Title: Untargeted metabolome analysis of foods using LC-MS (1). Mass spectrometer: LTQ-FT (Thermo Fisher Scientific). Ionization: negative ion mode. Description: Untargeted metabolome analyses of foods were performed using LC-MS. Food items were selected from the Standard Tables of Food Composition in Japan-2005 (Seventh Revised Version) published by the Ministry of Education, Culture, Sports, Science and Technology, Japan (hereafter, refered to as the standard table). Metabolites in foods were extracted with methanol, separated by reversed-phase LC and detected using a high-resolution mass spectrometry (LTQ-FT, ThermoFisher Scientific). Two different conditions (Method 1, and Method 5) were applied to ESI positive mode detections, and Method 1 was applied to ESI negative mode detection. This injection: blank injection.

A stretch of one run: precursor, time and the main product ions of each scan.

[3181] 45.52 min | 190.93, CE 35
strong (>30%): 146.89

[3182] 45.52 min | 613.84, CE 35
strong (>30%): 550.41 567.54 591.32 544.91 467.81 557.47 377.81 604.42 523.25 539.15 596.03
medium (5-30%): 584.90 613.65 542.77

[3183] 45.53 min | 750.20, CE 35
strong (>30%): 732.56 737.82 343.38 652.90 682.73 731.32
medium (5-30%): 705.78 247.47

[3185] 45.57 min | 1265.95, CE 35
strong (>30%): 1106.19 1005.95
medium (5-30%): 1133.97 1195.69

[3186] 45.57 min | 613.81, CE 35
strong (>30%): 595.55 567.96 241.31 509.05 570.02
medium (5-30%): 586.58 613.75 516.80 593.68 566.91 550.77 520.57 569.22 518.38

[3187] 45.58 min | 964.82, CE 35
strong (>30%): 869.97 924.62 923.25 931.98
medium (5-30%): 934.38 907.73

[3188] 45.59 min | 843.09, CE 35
strong (>30%): 789.95

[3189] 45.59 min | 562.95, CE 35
strong (>30%): 544.88 562.84 519.35 516.96
medium (5-30%): 482.97 526.97 422.36 473.03 488.84 490.07 431.45 310.77 359.11 501.18

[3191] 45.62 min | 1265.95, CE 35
strong (>30%): 1105.94 1172.15
medium (5-30%): 1234.54 1185.47 1006.13

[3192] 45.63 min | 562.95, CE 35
strong (>30%): 516.65 545.30 553.12 546.04 269.17 518.83 488.91
medium (5-30%): 517.37 527.34 501.90 506.84 461.29 307.22 520.20

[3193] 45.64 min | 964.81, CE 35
strong (>30%): 946.77 872.61 947.75 876.95
medium (5-30%): 914.85 920.53 932.35

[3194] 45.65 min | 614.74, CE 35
strong (>30%): 569.96 561.38 568.42 615.06
medium (5-30%): 606.57 596.72 313.04 567.79 551.07 597.55 578.99 518.33 472.51 586.44

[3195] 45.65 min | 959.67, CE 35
strong (>30%): 959.92 922.98 790.04
medium (5-30%): 819.60 943.49 915.51 870.31 894.88 941.09 930.66

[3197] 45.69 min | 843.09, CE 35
strong (>30%): 823.53 796.75 746.39 803.85 810.68 760.57
medium (5-30%): 790.21 771.47 824.66 622.46

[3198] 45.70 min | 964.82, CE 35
strong (>30%): 946.08 955.33
medium (5-30%): 900.95 865.00 947.41 937.32

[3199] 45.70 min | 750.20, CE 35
strong (>30%): 731.69 703.69
medium (5-30%): 631.37 560.88 720.71 729.87 623.78 669.97 584.90
weak (<5%): 693.00

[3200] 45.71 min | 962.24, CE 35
strong (>30%): 930.46 870.18 907.47 915.88 935.00 729.68
medium (5-30%): 901.68 899.69 941.86 955.67 952.19

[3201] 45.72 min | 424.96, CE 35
strong (>30%): 406.40 396.91 356.96 379.08 350.89 378.15 407.07 407.78 416.44 380.87 352.18 360.15
medium (5-30%): 318.24 420.89

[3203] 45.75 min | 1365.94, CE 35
strong (>30%): 1105.86 1052.76

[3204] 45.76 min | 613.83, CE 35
strong (>30%): 566.91 595.84 567.86 582.32
medium (5-30%): 497.56 585.90 575.11 590.59 577.83 559.22 521.70 500.01

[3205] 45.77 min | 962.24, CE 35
strong (>30%): 940.58 946.55
medium (5-30%): 943.60 962.49 915.50

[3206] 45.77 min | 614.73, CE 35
strong (>30%): 596.97 596.16 567.95 568.92 606.10 577.13 599.38
medium (5-30%): 556.95 567.12 547.05 581.93 578.39 569.88 587.87

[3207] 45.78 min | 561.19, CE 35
strong (>30%): 542.84 515.69 515.09 495.55 548.83 464.89 389.99 543.60 413.47
medium (5-30%): 516.98 538.03 493.01 488.07 503.54

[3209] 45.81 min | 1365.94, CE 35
strong (>30%): 1206.18 1280.07 1319.15

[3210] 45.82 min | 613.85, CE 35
strong (>30%): 595.12 596.39 567.13 551.81 493.16 370.78 495.84
medium (5-30%): 428.90 613.90 554.99 604.81 598.79 582.91 597.07

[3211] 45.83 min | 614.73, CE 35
strong (>30%): 584.28 510.85 595.84 614.81 557.50 594.07 569.13 571.04
medium (5-30%): 542.27 606.30 597.47 583.55 538.84 492.94

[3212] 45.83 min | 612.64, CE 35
strong (>30%): 594.33 511.39 576.42 604.40
medium (5-30%): 555.51 566.10 567.35 574.75 517.08 568.83 528.97 602.88 544.87 264.93

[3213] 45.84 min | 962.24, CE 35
strong (>30%): 891.84 962.07 883.28 953.33 946.87 894.08 943.68
medium (5-30%): 943.01 888.42

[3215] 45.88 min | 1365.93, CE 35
strong (>30%): 793.83

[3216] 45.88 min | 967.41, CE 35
strong (>30%): 807.12 839.39 808.03 934.70 946.04 944.03 929.39
medium (5-30%): 939.90 945.40 743.62 920.75

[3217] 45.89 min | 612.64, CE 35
strong (>30%): 603.35 594.97 566.98 528.17 382.01
medium (5-30%): 571.98 568.79 582.94 563.42 565.98 423.39

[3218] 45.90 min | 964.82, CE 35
strong (>30%): 923.59 908.89 948.51 903.26
medium (5-30%): 796.22 956.91 848.48 947.56 964.58 658.67 906.01 926.62 623.51 610.01

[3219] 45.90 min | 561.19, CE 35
strong (>30%): 515.54 542.88 539.76 474.99 544.36 428.97
medium (5-30%): 313.06 369.28 514.87 404.36 518.21 513.29 525.22 475.69

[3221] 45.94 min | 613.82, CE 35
strong (>30%): 495.10 595.58 608.91 567.99 570.55 563.79 508.62
medium (5-30%): 544.88 548.59 583.05 569.95 464.97 611.48 529.68

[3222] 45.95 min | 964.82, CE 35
strong (>30%): 943.31
medium (5-30%): 920.92 928.51 896.78 946.87 901.96

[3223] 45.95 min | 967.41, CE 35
strong (>30%): 934.64 780.57 935.59 855.48 807.24 832.78 922.63
medium (5-30%): 904.18 801.21

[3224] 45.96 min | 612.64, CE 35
strong (>30%): 594.85 603.86
medium (5-30%): 592.83 536.32 550.48 565.83 570.69 582.49 594.20 544.90 481.33 569.10 567.53
weak (<5%): 576.12

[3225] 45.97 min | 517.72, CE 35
strong (>30%): 473.24 473.98 509.32 389.10 499.57 425.31 498.93 430.58 360.08 370.07
medium (5-30%): 471.23 283.29 489.13 455.50

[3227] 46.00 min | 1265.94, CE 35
strong (>30%): 1105.83
medium (5-30%): 1232.71

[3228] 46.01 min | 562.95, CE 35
strong (>30%): 517.26 516.47 454.92 519.18 545.26
medium (5-30%): 488.94 486.50 446.74 547.90 299.34 373.83 545.94 467.51 495.11

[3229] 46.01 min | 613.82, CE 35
strong (>30%): 568.00 596.79 595.63 604.77 582.74 599.16 405.21
medium (5-30%): 588.74 525.06 442.22 540.72 578.41 539.53 499.11

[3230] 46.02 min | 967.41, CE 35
strong (>30%): 949.35 946.55 902.99 871.11
medium (5-30%): 790.90 904.57 793.56 920.60

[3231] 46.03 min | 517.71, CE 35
strong (>30%): 508.52 473.29 500.09 458.36 499.26 482.14
medium (5-30%): 472.06 322.45 509.44 230.10 432.35 351.41 260.87 474.22

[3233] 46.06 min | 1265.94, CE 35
strong (>30%): 1105.97
medium (5-30%): 1169.57

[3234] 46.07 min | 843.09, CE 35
strong (>30%): 783.01 755.19 753.66 820.51 825.15 797.01
medium (5-30%): 574.64 725.78 613.97 843.43 684.29

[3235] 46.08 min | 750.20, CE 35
strong (>30%): 750.33 655.79 559.35 646.76 623.07 663.57 703.89 732.88
medium (5-30%): 722.78 706.80 714.13 721.43

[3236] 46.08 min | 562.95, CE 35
strong (>30%): 544.81 527.11 517.16 534.98 545.46 498.81 554.58
medium (5-30%): 540.27 517.78 516.56 501.74 473.04 398.06 548.04

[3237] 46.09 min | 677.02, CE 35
strong (>30%): 559.15 659.54 632.97 658.52 609.49 441.27 617.42 666.94 657.81 655.20
medium (5-30%): 608.71 654.17 641.15 630.93

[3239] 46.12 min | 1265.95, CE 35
strong (>30%): 1106.18
medium (5-30%): 1133.32 906.19

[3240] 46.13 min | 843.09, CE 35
strong (>30%): 825.26 811.54 834.39 724.08
medium (5-30%): 775.37 797.92 728.57

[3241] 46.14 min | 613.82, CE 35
strong (>30%): 551.60 570.82 487.14 568.43 557.03 603.69 613.61 589.73 532.42 566.81 499.47 595.50
medium (5-30%): 591.07 469.65

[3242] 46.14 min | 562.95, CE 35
strong (>30%): 544.52 543.08 369.20 552.34 553.09 446.22 519.14 466.48 562.83
medium (5-30%): 545.89 490.12 480.57 454.86 517.04

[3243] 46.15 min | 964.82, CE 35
strong (>30%): 938.31 918.06 946.91 906.60
medium (5-30%): 877.43 928.57

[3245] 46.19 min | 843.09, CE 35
strong (>30%): 797.18 795.92 813.27 662.82 824.44 806.88 652.54 816.05 786.83
medium (5-30%): 843.44 679.87

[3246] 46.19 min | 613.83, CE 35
strong (>30%): 566.99 596.04 605.00 499.17
medium (5-30%): 569.17 507.14 455.13 545.35 304.20 483.96 594.97 586.00 406.30 581.51

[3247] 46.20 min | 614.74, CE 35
strong (>30%): 540.86 596.96 484.95 570.93 551.10 572.39 419.39 467.93 530.64 359.33 552.43 551.82
medium (5-30%): 595.64 479.20

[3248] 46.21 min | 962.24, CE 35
strong (>30%): 951.74 893.76 943.91
medium (5-30%): 904.51 899.52 907.59 915.29 802.42

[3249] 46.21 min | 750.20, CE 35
strong (>30%): 718.55 708.76 622.85
medium (5-30%): 724.64 694.05 736.93 674.97 710.11 555.04 698.94 386.05 678.73 705.92 493.64

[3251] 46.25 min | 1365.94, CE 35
strong (>30%): 1105.92 1355.66 1162.55

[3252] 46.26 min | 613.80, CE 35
strong (>30%): 595.93 453.03 595.12 345.03 570.72
medium (5-30%): 572.80 439.10 551.37 552.10 567.93 550.38 596.99 509.88 561.81
